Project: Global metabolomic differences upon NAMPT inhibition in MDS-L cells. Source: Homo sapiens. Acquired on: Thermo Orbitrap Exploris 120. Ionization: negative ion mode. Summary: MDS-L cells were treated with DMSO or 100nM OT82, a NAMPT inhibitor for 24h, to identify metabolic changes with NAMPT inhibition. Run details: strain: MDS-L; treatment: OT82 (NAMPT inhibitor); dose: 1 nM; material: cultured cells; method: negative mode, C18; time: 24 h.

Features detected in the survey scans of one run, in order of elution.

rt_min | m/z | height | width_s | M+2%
0.80 | 764.976 | 2.2e5 | 5 | -
0.80 | 729.975 | 2.2e5 | 2 | -
0.80 | 794.965 | 2.1e5 | 5 | -
0.80 | 736.965 | 2.0e5 | 4 | -
0.80 | 732.493 | 1.9e5 | 4 | -
0.80 | 802.953 | 1.9e5 | 6 | -
0.80 | 524.005 | 1.9e5 | 6 | -
0.80 | 966.959 | 1.8e5 | 4 | -
0.80 | 860.937 | 1.7e5 | 5 | -
0.80 | 621.025 | 1.6e5 | 4 | -
0.80 | 801.973 | 1.2e5 | 3 | -
0.80 | 703.028 | 1.1e5 | 4 | -
0.80 | 362.081 | 1.1e5 | 2 | -
0.81 | 680.958 | 4.1e5 | 5 | -
0.81 | 458.100 | 3.8e5 | 2 | -
0.81 | 568.010 | 3.5e5 | 6 | -
0.81 | 294.094 | 3.3e5 | 2 | -
0.81 | 739.501 | 3.1e5 | 3 | -
0.81 | 620.966 | 3.0e5 | 4 | -
0.81 | 832.984 | 3.0e5 | 4 | -
0.81 | 198.075 | 2.8e5 | 2 | -
0.81 | 650.013 | 2.8e5 | 5 | -
0.81 | 703.473 | 2.7e5 | 4 | -
0.81 | 669.957 | 2.6e5 | 5 | -
0.81 | 545.973 | 2.6e5 | 5 | -
0.81 | 540.103 | 2.6e5 | 1 | -
0.81 | 758.966 | 2.4e5 | 3 | -
0.81 | 594.990 | 2.3e5 | 2 | -
0.81 | 895.998 | 2.3e5 | 4 | -
0.81 | 688.973 | 2.3e5 | 2 | -
0.81 | 914.987 | 2.1e5 | 4 | -
0.81 | 751.960 | 2.1e5 | 5 | -
0.81 | 719.970 | 2.0e5 | 6 | -
0.81 | 510.980 | 1.9e5 | 6 | -
0.81 | 609.489 | 1.8e5 | 4 | -
0.81 | 955.988 | 1.7e5 | 3 | -
0.81 | 637.967 | 1.7e5 | 5 | -
0.81 | 640.964 | 1.7e5 | 4 | -
0.81 | 859.970 | 1.7e5 | 5 | -
0.81 | 703.950 | 1.4e5 | 2 | -
0.81 | 826.477 | 1.3e5 | 2 | -
0.81 | 932.028 | 1.3e5 | 3 | -
0.81 | 115.040 | 1.2e5 | 2 | -
0.81 | 811.952 | 1.2e5 | 3 | -
0.81 | 900.972 | 1.1e5 | 2 | -
0.81 | 586.974 | 3.9e5 | 4 | -
0.81 | 918.979 | 3.9e5 | 5 | -
0.81 | 813.995 | 3.2e5 | 2 | -
0.81 | 803.962 | 2.9e5 | 3 | -
0.81 | 644.974 | 2.8e5 | 5 | -
0.81 | 657.498 | 2.5e5 | 4 | -
0.81 | 765.985 | 2.3e5 | 4 | -
0.81 | 575.495 | 2.2e5 | 2 | -
0.81 | 761.013 | 2.2e5 | 4 | -
0.81 | 799.970 | 2.1e5 | 4 | -
0.81 | 739.980 | 2.1e5 | 4 | -
0.81 | 970.994 | 2.1e5 | 4 | -
0.81 | 776.008 | 2.0e5 | 3 | -
0.81 | 727.019 | 2.0e5 | 4 | -
0.81 | 602.978 | 2.0e5 | 3 | -
0.81 | 961.048 | 2.0e5 | 9 | -
0.81 | 891.025 | 1.9e5 | 5 | -
0.81 | 654.962 | 1.8e5 | 5 | -
0.81 | 669.479 | 1.8e5 | 4 | -
0.81 | 895.018 | 1.7e5 | 5 | -
0.81 | 881.973 | 1.6e5 | 3 | -
0.81 | 919.959 | 1.5e5 | 4 | -
0.81 | 858.011 | 1.4e5 | 4 | -
0.81 | 754.005 | 1.4e5 | 2 | -
0.81 | 590.988 | 1.4e5 | 5 | -
0.81 | 785.476 | 1.4e5 | 3 | -
0.81 | 322.995 | 1.3e5 | 6 | -
0.81 | 142.996 | 1.3e5 | 8 | -
0.81 | 606.008 | 1.2e5 | 3 | -
0.81 | 773.997 | 1.0e5 | 2 | -
0.81 | 127.997 | 1.0e5 | 2 | -
0.81 | 952.943 | 1.0e5 | 4 | -
0.81 | 638.947 | 9.4e4 | 2 | -
0.82 | 780.000 | 4.0e5 | 4 | -
0.82 | 661.970 | 3.9e5 | 5 | -
0.82 | 778.992 | 3.9e5 | 5 | -
0.82 | 664.984 | 3.8e5 | 5 | -
0.82 | 567.986 | 3.7e5 | 2 | -
0.82 | 784.974 | 3.1e5 | 4 | -
0.82 | 854.997 | 3.0e5 | 3 | -
0.82 | 865.029 | 2.9e5 | 5 | -
0.82 | 582.980 | 2.9e5 | 5 | -
0.82 | 850.024 | 2.7e5 | 3 | -
0.82 | 791.982 | 2.7e5 | 4 | -
0.82 | 683.982 | 2.5e5 | 5 | -
0.82 | 809.022 | 2.4e5 | 4 | -
0.82 | 698.500 | 2.4e5 | 2 | -
0.82 | 937.001 | 2.3e5 | 5 | -
0.82 | 579.966 | 2.3e5 | 4 | -
0.82 | 907.979 | 2.3e5 | 4 | -
0.82 | 884.018 | 2.2e5 | 4 | -
0.82 | 616.975 | 2.2e5 | 4 | -
0.82 | 899.013 | 2.1e5 | 2 | -
0.82 | 686.017 | 2.1e5 | 4 | -
0.82 | 691.492 | 2.0e5 | 3 | -
0.82 | 892.004 | 2.0e5 | 2 | -
0.82 | 533.991 | 1.9e5 | 5 | -
0.82 | 821.505 | 1.8e5 | 4 | -
0.82 | 904.964 | 1.7e5 | 5 | -
0.82 | 910.993 | 1.7e5 | 4 | -
0.82 | 120.032 | 1.7e5 | 25 | -
0.82 | 920.046 | 1.7e5 | 2 | -
0.82 | 720.513 | 1.3e5 | 2 | -
0.82 | 838.043 | 1.3e5 | 3 | -
0.82 | 688.944 | 1.3e5 | 4 | -
0.82 | 87.009 | 1.3e5 | 4 | -
0.82 | 592.028 | 1.2e5 | 5 | -
0.82 | 900.932 | 1.1e5 | 4 | -
0.82 | 731.992 | 3.8e5 | 5 | -
0.82 | 750.980 | 3.7e5 | 4 | -
0.82 | 702.026 | 3.4e5 | 6 | -
0.82 | 773.495 | 2.3e5 | 2 | -
0.82 | 113.993 | 2.0e5 | 5 | -
0.82 | 710.481 | 1.9e5 | 5 | -
0.82 | 942.940 | 1.8e5 | 4 | -
0.82 | 185.043 | 1.7e5 | 11 | -
0.82 | 925.019 | 1.4e5 | 3 | -
0.82 | 855.499 | 1.4e5 | 3 | -
0.82 | 947.032 | 1.4e5 | 5 | -
0.82 | 862.983 | 1.4e5 | 4 | -
0.82 | 622.105 | 1.4e5 | 2 | -
0.82 | 322.000 | 1.3e5 | 6 | -
0.82 | 699.479 | 1.3e5 | 4 | -
0.82 | 810.001 | 1.3e5 | 2 | -
0.82 | 100.010 | 1.1e5 | 5 | -
0.83 | 873.985 | 2.8e5 | 4 | -
0.83 | 862.004 | 2.7e5 | 4 | -
0.83 | 404.998 | 2.1e5 | 8 | -
0.83 | 657.976 | 2.0e5 | 3 | -
0.83 | 779.959 | 1.9e5 | 4 | -
0.83 | 731.950 | 1.9e5 | 2 | -
0.83 | 780.981 | 1.7e5 | 3 | -
0.83 | 615.953 | 1.7e5 | 2 | -
0.83 | 613.960 | 1.7e5 | 4 | -
0.83 | 553.992 | 1.7e5 | 4 | -
0.83 | 725.987 | 1.6e5 | 5 | -
0.83 | 795.006 | 1.2e5 | 2 | -
0.83 | 743.973 | 3.9e5 | 4 | -
0.83 | 576.952 | 3.6e5 | 6 | -
0.83 | 695.964 | 2.4e5 | 5 | -
0.83 | 628.966 | 2.3e5 | 5 | -
0.83 | 860.995 | 2.3e5 | 5 | -
0.83 | 717.966 | 2.3e5 | 4 | -
0.83 | 721.959 | 2.3e5 | 4 | -
0.83 | 822.961 | 2.0e5 | 7 | -
0.83 | 650.968 | 1.9e5 | 5 | -
0.83 | 843.016 | 1.9e5 | 4 | -
0.83 | 732.972 | 1.8e5 | 4 | -
0.83 | 944.007 | 1.4e5 | 4 | -
0.83 | 689.952 | 1.4e5 | 3 | -
0.83 | 691.970 | 1.1e5 | 3 | -
0.83 | 705.985 | 3.9e5 | 3 | -
0.83 | 813.016 | 3.5e5 | 5 | -
0.83 | 698.977 | 2.7e5 | 5 | -
0.83 | 720.011 | 2.7e5 | 4 | -
0.83 | 866.978 | 2.7e5 | 4 | -
0.83 | 915.966 | 1.9e5 | 2 | -
0.83 | 821.982 | 1.9e5 | 4 | -
0.83 | 869.992 | 1.8e5 | 4 | -
0.83 | 647.972 | 1.8e5 | 4 | -
0.83 | 852.951 | 1.8e5 | 2 | -
0.83 | 601.979 | 1.7e5 | 4 | -
0.83 | 876.969 | 1.6e5 | 4 | -
0.83 | 674.929 | 1.5e5 | 3 | -
0.83 | 799.000 | 1.5e5 | 6 | -
0.83 | 874.969 | 1.3e5 | 4 | -
0.83 | 277.995 | 1.1e5 | 2 | -
0.83 | 741.005 | 9.3e4 | 1 | -
0.83 | 856.944 | 7.7e4 | 2 | -
0.84 | 746.987 | 3.9e5 | 4 | -
0.84 | 712.963 | 2.6e5 | 6 | -
0.84 | 740.958 | 2.3e5 | 6 | -
0.84 | 833.963 | 2.2e5 | 2 | -
0.84 | 847.988 | 1.5e5 | 5 | -
0.84 | 606.971 | 1.4e5 | 5 | -
0.84 | 826.956 | 9.7e4 | 3 | -
0.84 | 481.983 | 9.5e4 | 3 | -
0.84 | 655.960 | 9.2e4 | 2 | -
0.84 | 854.912 | 6.6e4 | 3 | -
0.84 | 768.021 | 2.5e5 | 4 | -
0.84 | 635.963 | 2.4e5 | 5 | -
0.84 | 673.950 | 1.7e5 | 2 | -
0.84 | 710.957 | 1.6e5 | 2 | -
0.84 | 744.474 | 1.5e5 | 1 | -
0.84 | 817.010 | 1.5e5 | 2 | -
0.84 | 471.991 | 1.2e5 | 3 | -
0.84 | 812.933 | 1.1e5 | 2 | -
0.84 | 928.925 | 1.0e5 | 5 | -
0.84 | 756.932 | 9.7e4 | 3 | -
0.84 | 591.971 | 9.3e4 | 4 | -
0.84 | 763.941 | 8.6e4 | 2 | -
0.84 | 592.926 | 6.9e4 | 2 | -
0.85 | 630.960 | 2.7e5 | 3 | -
0.85 | 792.965 | 2.4e5 | 5 | -
0.85 | 456.972 | 2.4e5 | 6 | -
